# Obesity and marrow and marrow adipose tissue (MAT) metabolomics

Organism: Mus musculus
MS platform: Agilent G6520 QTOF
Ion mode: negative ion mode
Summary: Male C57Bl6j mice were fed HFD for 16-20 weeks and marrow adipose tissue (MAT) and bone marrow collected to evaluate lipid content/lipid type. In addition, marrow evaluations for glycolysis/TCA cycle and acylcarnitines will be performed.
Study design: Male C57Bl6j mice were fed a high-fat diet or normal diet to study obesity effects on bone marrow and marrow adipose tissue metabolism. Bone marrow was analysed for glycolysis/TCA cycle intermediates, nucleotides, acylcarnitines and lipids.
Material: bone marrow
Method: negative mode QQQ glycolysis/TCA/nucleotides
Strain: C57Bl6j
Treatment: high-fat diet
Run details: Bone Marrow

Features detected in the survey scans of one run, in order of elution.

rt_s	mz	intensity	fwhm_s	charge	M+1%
527	882.695	3.8e3	87	-	-
527	818.708	2.7e3	68	-	-
527	844.648	1.6e3	18	-	-
527	518.858	1.6e3	22	-	-
527	668.773	1.6e3	19	-	-
527	779.699	1.6e3	43	-	-
527	1071.606	1.4e3	14	-	-
528	329.989	2.5e3	108	-	-
528	1096.585	2.0e3	58	-	-
528	898.670	1.8e3	26	-	-
528	838.673	1.8e3	9	-	-
528	842.662	1.7e3	28	-	-
528	792.763	1.6e3	10	-	-
528	1064.603	1.5e3	26	-	-
528	945.637	1.5e3	23	-	-
529	628.830	3.0e3	85	-	-
529	1129.575	1.5e3	43	-	-
529	920.637	1.3e3	11	-	-
529	871.649	1.3e3	11	-	-
530	998.611	3.3e3	110	-	-
530	436.865	2.4e3	148	-	-
530	837.663	1.9e3	69	-	-
530	866.659	1.9e3	69	-	-
530	906.694	1.4e3	21	-	-
530	760.711	1.4e3	7	-	-
530	238.967	1.3e3	9	-	-
530	1111.562	1.3e3	11	-	-
531	1060.577	1.8e3	45	-	-
531	947.625	1.7e3	41	-	-
531	780.693	1.6e3	14	-	-
531	1168.565	1.5e3	8	-	-
531	624.824	1.4e3	19	-	-
532	1124.577	1.3e3	25	-	-
533	918.651	2.0e3	10	-	-
533	1030.613	1.9e3	46	-	-
533	538.843	1.7e3	70	-	-
533	886.655	1.7e3	36	-	-
533	1054.587	1.6e3	18	-	-
533	119.035	1.5e3	18	-	-
533	648.803	1.4e3	11	-	-
534	574.819	2.5e3	16	-	-
534	752.761	2.4e3	15	-	-
534	1078.573	1.7e3	54	-	-
534	859.690	1.5e3	5	-	-
534	848.659	1.4e3	45	-	-
535	890.649	2.0e3	94	-	-
535	889.644	1.7e3	13	-	-
535	850.706	1.6e3	27	-	-
535	1090.578	1.4e3	9	-	-
535	656.904	1.4e3	18	-	-
535	231.062	1.4e3	4	-	-
536	1194.553	2.1e3	37	-	-
536	704.802	1.7e3	9	-	-
536	369.982	1.6e3	33	-	-
536	954.609	1.5e3	31	-	-
536	1080.593	1.3e3	35	-	-
536	845.650	1.3e3	15	-	-
536	855.684	1.3e3	11	-	-
537	786.694	2.7e3	31	-	-
537	508.852	2.4e3	63	-	-
537	1036.630	1.6e3	6	-	-
537	844.658	1.5e3	9	-	-
537	1178.550	1.5e3	17	-	-
537	822.687	1.3e3	6	-	-
537	878.665	1.3e3	17	-	-
537	1180.555	1.3e3	12	-	-
538	860.696	1.8e3	8	-	-
538	542.830	1.7e3	24	-	-
538	1146.560	1.3e3	13	-	-
539	534.816	1.7e3	61	-	-
539	777.711	1.5e3	14	-	-
539	1034.581	1.5e3	15	-	-
539	754.732	1.4e3	24	-	-
539	614.809	1.4e3	8	-	-
539	1010.572	1.4e3	9	-	-
539	926.645	1.4e3	12	-	-
539	1112.557	1.3e3	13	-	-
539	1144.580	1.3e3	7	-	-
540	788.677	3.4e3	119	-	-
540	1020.601	1.4e3	30	-	-
540	1073.594	1.3e3	18	1	95
540	862.669	1.3e3	9	-	-
541	388.940	2.9e3	84	-	-
541	876.671	2.2e3	30	-	-
541	1077.580	1.5e3	26	-	-
541	839.662	1.3e3	30	-	-
542	1134.592	2.2e3	37	-	-
542	752.750	2.0e3	16	-	-
542	296.925	1.5e3	9	-	-
542	951.609	1.5e3	39	-	-
542	1025.599	1.3e3	17	-	-
543	176.984	5.0e3	214	-	-
543	672.759	1.7e3	15	-	-
543	484.972	1.4e3	26	-	-
543	974.629	1.3e3	10	-	-
543	1148.561	1.3e3	9	-	-
543	1102.576	1.3e3	20	-	-
544	364.895	1.9e3	83	-	-
544	1004.615	1.6e3	14	-	-
544	871.641	1.4e3	24	-	-
544	900.642	1.3e3	9	-	-
544	364.979	1.3e3	7	-	-
545	576.746	3.1e3	72	-	-
545	614.746	2.3e3	22	-	-
545	990.614	1.8e3	26	-	-
545	568.736	1.6e3	18	-	-
545	744.760	1.5e3	9	-	-
545	152.939	1.4e3	90	-	-
545	902.628	1.4e3	15	-	-
545	1053.585	1.3e3	24	-	-
545	1032.595	1.3e3	21	-	-
545	706.736	1.2e3	29	-	-
545	526.818	1.2e3	4	-	-
546	662.754	3.9e3	26	-	-
546	680.784	1.9e3	23	-	-
546	802.700	1.6e3	31	-	-
546	971.623	1.6e3	33	-	-
546	1010.588	1.5e3	5	-	-
546	552.776	1.5e3	22	-	-
546	847.643	1.3e3	4	-	-
547	892.655	2.5e3	35	-	-
547	469.098	2.4e3	49	-	-
547	916.665	1.7e3	23	-	-
547	918.645	1.7e3	29	-	-
547	1088.585	1.6e3	32	-	-
547	1153.566	1.4e3	15	-	-
548	826.688	2.3e3	16	-	-
548	247.984	2.0e3	7	-	-
548	838.672	1.7e3	12	-	-
548	895.640	1.6e3	33	-	-
548	898.647	1.5e3	15	-	-
548	542.835	1.5e3	6	-	-
548	732.701	1.4e3	17	-	-
548	1184.545	1.3e3	18	-	-
548	572.752	1.3e3	18	-	-
549	950.613	2.1e3	82	-	-
549	838.652	1.9e3	53	-	-
549	840.693	1.7e3	4	-	-
549	923.633	1.7e3	61	-	-
549	550.782	1.7e3	68	-	-
549	1084.581	1.3e3	9	-	-
550	556.847	2.2e3	9	-	-
550	936.628	1.6e3	30	-	-
550	704.829	1.6e3	17	-	-
550	760.693	1.5e3	38	-	-
550	1108.562	1.4e3	54	-	-
550	806.684	1.3e3	8	-	-
551	722.710	2.6e3	131	-	-
551	818.695	2.3e3	40	-	-
551	616.743	2.1e3	59	-	-
551	813.666	1.7e3	21	-	-
551	600.780	1.6e3	18	-	-
551	686.818	1.6e3	10	-	-
551	590.943	1.5e3	32	-	-
551	1060.563	1.5e3	45	-	-
551	798.644	1.5e3	9	-	-
551	899.616	1.5e3	8	-	-
551	1004.601	1.4e3	26	-	-
552	664.747	2.6e3	130	-	-
552	740.682	1.9e3	9	-	-
552	780.690	1.6e3	32	-	-
552	658.744	1.3e3	10	-	-
552	875.638	1.3e3	10	-	-
552	742.677	1.3e3	8	-	-
553	790.673	1.5e3	24	-	-
553	526.904	1.5e3	32	-	-
553	789.674	1.3e3	22	-	-
553	444.980	1.3e3	26	-	-
553	720.716	3.2e3	31	-	-
553	924.629	1.4e3	9	-	-
553	972.605	1.4e3	33	-	-
553	420.777	1.3e3	10	-	-
553	917.649	1.3e3	6	-	-
554	622.756	4.2e3	145	-	-
554	460.821	2.3e3	19	-	-
554	758.739	2.1e3	9	-	-
554	844.644	2.1e3	73	-	-
554	704.750	1.7e3	26	-	-
554	817.662	1.7e3	4	-	-
554	1052.585	1.6e3	11	-	-
554	946.621	1.5e3	9	-	-
554	614.810	1.4e3	11	-	-
554	956.622	1.3e3	12	-	-
554	852.661	1.3e3	10	-	-
555	712.743	2.3e3	40	-	-
555	510.849	1.7e3	30	-	-
555	518.859	1.6e3	18	-	-
555	810.711	1.5e3	24	-	-
555	889.643	1.4e3	44	-	-
555	1006.583	1.3e3	38	-	-
556	846.640	3.0e3	130	-	-
556	580.899	1.8e3	32	-	-
556	764.705	1.4e3	14	-	-
556	476.865	1.3e3	14	-	-
556	850.690	1.2e3	7	-	-
557	320.890	2.8e3	197	-	-
557	808.682	1.6e3	22	-	-
557	944.612	1.5e3	33	-	-
557	888.638	1.4e3	7	-	-
557	951.617	1.4e3	11	-	-
557	943.640	1.3e3	17	-	-
557	1042.592	1.3e3	15	-	-
557	919.626	1.3e3	22	-	-
557	895.626	1.3e3	11	-	-
557	1059.565	1.3e3	31	-	-
557	995.608	1.3e3	12	-	-
557	837.673	1.3e3	13	-	-
558	231.063	2.4e3	90	-	-
558	884.661	2.3e3	25	-	-
558	876.656	2.0e3	9	-	-
558	812.674	1.9e3	20	-	-
558	1010.570	1.7e3	38	-	-
558	578.744	1.4e3	23	-	-
558	716.686	1.4e3	37	-	-
558	964.652	1.3e3	7	-	-
559	492.825	3.5e3	175	-	-
559	460.828	2.5e3	21	-	-
559	789.665	1.6e3	31	-	-
559	600.792	1.6e3	8	-	-
559	861.669	1.4e3	12	-	-
559	640.791	1.4e3	20	-	-
559	970.654	1.3e3	11	-	-
560	386.861	3.7e3	203	-	-
560	828.673	2.3e3	114	-	-
560	934.627	1.8e3	40	-	-
560	1040.588	1.6e3	29	-	-
560	798.631	1.6e3	5	-	-
560	238.968	1.3e3	41	-	-
560	953.602	1.3e3	53	-	-
560	1096.567	1.3e3	13	-	-
561	558.779	2.5e3	30	-	-
561	826.678	2.2e3	35	-	-
561	131.083	1.9e3	34	-	-
561	840.652	1.9e3	19	-	-
561	992.594	1.4e3	26	-	-
561	1056.577	1.4e3	17	-	-
562	426.855	3.3e3	190	-	-
562	680.716	3.0e3	53	-	-
562	624.754	2.8e3	79	-	-
562	628.823	1.8e3	19	-	-
562	674.701	1.8e3	18	-	-
562	542.819	1.7e3	45	-	-
562	898.620	1.6e3	29	-	-
562	900.630	1.5e3	15	-	-
562	822.664	1.5e3	11	-	-
562	1166.536	1.4e3	34	-	-
562	156.963	1.4e3	136	-	-
562	875.637	1.4e3	23	-	-
562	1114.543	1.3e3	16	-	-
563	322.887	2.3e3	80	-	-
563	460.819	2.2e3	17	-	-
563	738.690	1.8e3	10	-	-
563	904.608	1.5e3	6	-	-
563	878.660	1.3e3	14	-	-
563	924.647	1.3e3	11	-	-
564	758.735	1.9e3	20	-	-
564	508.845	1.9e3	9	-	-
564	255.108	1.7e3	74	-	-
564	632.708	1.7e3	38	-	-
564	888.639	1.6e3	38	-	-
564	729.705	1.3e3	22	-	-
564	841.654	1.3e3	10	-	-
564	486.889	1.3e3	31	-	-
565	580.815	1.9e3	12	-	-
565	954.601	1.6e3	42	-	-
565	732.695	1.5e3	10	-	-
565	817.653	1.5e3	5	-	-
565	686.776	1.4e3	15	-	-
565	798.645	1.4e3	6	-	-
566	282.894	2.6e3	225	-	-
566	256.853	2.6e3	27	-	-
566	614.743	2.4e3	11	-	-
566	494.822	2.2e3	117	-	-
566	928.615	1.5e3	27	-	-
566	845.640	1.5e3	30	-	-
566	638.799	1.4e3	13	-	-
567	598.861	2.0e3	39	-	-
567	672.740	1.6e3	18	-	-
567	790.666	1.5e3	19	-	-
567	451.984	1.3e3	10	-	-
567	951.607	1.3e3	29	-	-
568	904.599	1.9e3	31	-	-
568	470.852	1.8e3	10	-	-
568	570.734	1.4e3	12	-	-
568	1038.596	1.4e3	38	-	-
568	920.634	1.4e3	11	-	-
568	520.743	1.3e3	6	-	-
569	662.749	3.6e3	77	-	-
569	566.780	2.5e3	23	-	-
569	1028.632	1.8e3	10	-	-
569	296.925	1.6e3	25	-	-
569	724.708	1.4e3	23	-	-
569	658.742	1.3e3	9	-	-
570	528.738	2.4e3	39	-	-
570	876.664	1.7e3	5	-	-
570	900.621	1.5e3	23	-	-
571	195.052	2.2e3	33	-	-
571	868.660	1.5e3	14	-	-
571	731.701	1.3e3	42	-	-
571	782.679	1.3e3	18	-	-
572	670.767	2.2e3	8	-	-
572	896.628	1.7e3	37	-	-
573	680.714	3.1e3	19	-	-
573	682.712	3.0e3	125	-	-
573	568.734	2.7e3	36	-	-
573	428.852	2.6e3	184	-	-
573	1056.581	1.5e3	12	-	-
573	578.737	1.4e3	12	-	-
573	759.689	1.3e3	10	-	-
574	1048.602	2.6e3	45	-	-
574	932.639	1.7e3	49	-	-
574	143.019	1.7e3	34	-	-
574	510.847	1.6e3	20	-	-
574	976.595	1.3e3	10	-	-
574	800.630	1.3e3	14	-	-
575	462.766	3.3e3	126	2	30
575	461.252	2.9e3	9	2	40
575	330.900	2.9e3	184	-	-
575	760.675	1.4e3	9	-	-
575	676.699	1.4e3	36	-	-
575	1032.577	1.4e3	13	-	-
576	574.749	3.3e3	95	-	-
576	462.258	2.7e3	9	-	-
576	670.758	2.2e3	7	-	-
576	564.863	1.9e3	8	-	-
576	840.642	1.5e3	7	-	-
576	996.607	1.3e3	26	-	-
577	616.746	2.4e3	23	-	-
577	444.819	2.0e3	106	-	-
577	858.710	1.6e3	12	-	-
577	847.636	1.6e3	52	-	-
577	780.680	1.5e3	7	-	-
577	684.705	1.5e3	6	-	-
577	895.627	1.4e3	19	-	-
577	752.746	1.3e3	7	-	-
577	893.633	1.3e3	8	-	-
577	706.724	1.2e3	8	-	-
578	680.719	2.8e3	123	-	-
578	720.711	2.7e3	87	-	-
578	195.055	2.6e3	18	-	-
578	738.677	2.1e3	59	-	-
578	566.771	2.1e3	24	-	-
578	632.707	2.0e3	13	-	-
578	247.985	1.5e3	14	-	-
578	520.743	1.4e3	8	-	-
578	658.742	1.3e3	10	-	-
579	906.603	1.4e3	31	-	-
579	678.721	1.4e3	12	-	-
579	526.812	1.4e3	54	-	-
580	253.218	2.3e3	211	-	-
580	742.665	1.6e3	24	-	-
580	870.639	1.5e3	23	-	-
580	796.643	1.4e3	11	-	-
580	902.609	1.3e3	23	-	-
581	207.070	3.3e3	407	-	-
581	634.706	2.3e3	16	-	-
581	556.848	1.8e3	19	-	-
581	672.725	1.6e3	12	-	-
581	822.649	1.4e3	25	-	-
581	936.621	1.2e3	12	-	-
581	948.601	1.2e3	17	-	-
582	157.012	2.1e3	14	-	-
582	484.815	1.4e3	69	-	-
582	724.701	1.3e3	8	-	-
583	614.746	2.7e3	103	-	-
583	740.672	2.3e3	97	-	-
583	486.812	1.4e3	80	-	-
583	528.811	1.3e3	14	-	-
584	576.745	3.3e3	111	-	-
584	616.738	2.6e3	9	-	-
584	520.732	1.7e3	7	-	-
584	742.672	1.5e3	17	-	-
584	446.817	1.5e3	85	-	-
584	584.702	1.3e3	20	-	-
585	381.086	3.5e3	10	-	-
585	192.990	2.3e3	12	-	-
585	672.739	1.5e3	11	-	-
585	469.021	1.4e3	10	-	-
585	588.706	1.3e3	23	-	-
585	899.618	1.3e3	12	-	-
585	760.687	1.3e3	13	-	-
586	598.869	1.4e3	9	-	-
586	600.763	1.4e3	8	-	-
586	308.101	1.3e3	28	-	-
587	174.041	4.5e3	15	-	-
587	674.700	1.8e3	27	-	-
587	205.083	1.7e3	25	-	-
587	840.659	1.6e3	11	-	-
587	790.661	1.6e3	18	-	-
587	380.844	1.5e3	8	-	-
588	422.773	2.2e3	59	-	-
588	346.931	2.2e3	7	-	-
588	419.062	1.9e3	33	-	-
588	704.760	1.5e3	11	-	-
588	316.807	1.3e3	21	-	-
588	930.660	1.3e3	4	-	-
588	363.072	1.3e3	19	-	-
589	586.700	1.9e3	58	-	-
589	798.639	1.7e3	9	-	-
589	532.817	1.5e3	10	-	-
